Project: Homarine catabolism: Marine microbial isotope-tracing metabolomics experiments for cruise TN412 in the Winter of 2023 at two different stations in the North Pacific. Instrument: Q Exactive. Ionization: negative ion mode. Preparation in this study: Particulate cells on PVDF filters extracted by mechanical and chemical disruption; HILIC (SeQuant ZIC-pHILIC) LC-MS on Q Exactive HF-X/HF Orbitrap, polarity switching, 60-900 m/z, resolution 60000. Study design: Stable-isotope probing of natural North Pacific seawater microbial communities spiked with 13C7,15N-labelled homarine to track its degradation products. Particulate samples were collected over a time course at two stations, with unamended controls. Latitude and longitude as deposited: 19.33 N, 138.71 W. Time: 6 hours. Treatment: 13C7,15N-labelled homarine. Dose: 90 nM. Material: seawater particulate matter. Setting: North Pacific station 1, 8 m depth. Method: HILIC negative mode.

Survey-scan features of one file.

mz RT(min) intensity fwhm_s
143.070 18.74 2.9e4 24
61.027 18.77 7.9e4 11
117.018 18.77 2.9e4 13
61.018 18.79 5.4e4 9
180.958 18.79 3.9e4 14
140.965 18.80 3.2e4 11
143.914 18.82 2.4e4 6
109.941 18.84 5.9e4 50
186.933 18.87 4.8e4 37
204.913 18.87 3.4e4 19
262.907 18.89 4.6e4 16
61.002 18.90 1.1e5 9
87.019 18.93 3.4e4 25
81.045 18.93 3.4e4 10
116.079 18.93 2.3e4 22
138.940 18.95 3.6e4 13
94.029 18.95 3.1e4 9
61.017 18.96 1.0e5 9
118.040 18.96 3.7e4 7
228.070 18.96 2.4e4 6
90.009 18.98 2.8e4 6
133.051 18.98 2.7e4 6
83.024 19.00 2.4e5 12
82.029 19.00 6.1e4 8
148.112 19.00 5.0e4 63
200.957 19.00 4.6e4 106
82.040 19.00 4.6e4 10
146.024 19.00 4.2e4 42
123.974 19.00 2.4e4 11
163.062 19.01 4.0e4 11
114.935 19.01 3.4e4 7
114.019 19.01 3.3e4 8
284.268 19.01 3.2e4 17
78.918 19.01 3.1e4 13
148.961 19.01 2.3e4 8
134.894 19.03 8.7e4 9
139.937 19.04 4.4e4 47
211.280 19.04 2.6e4 11
141.001 19.06 8.0e4 20
120.056 19.08 7.8e4 7
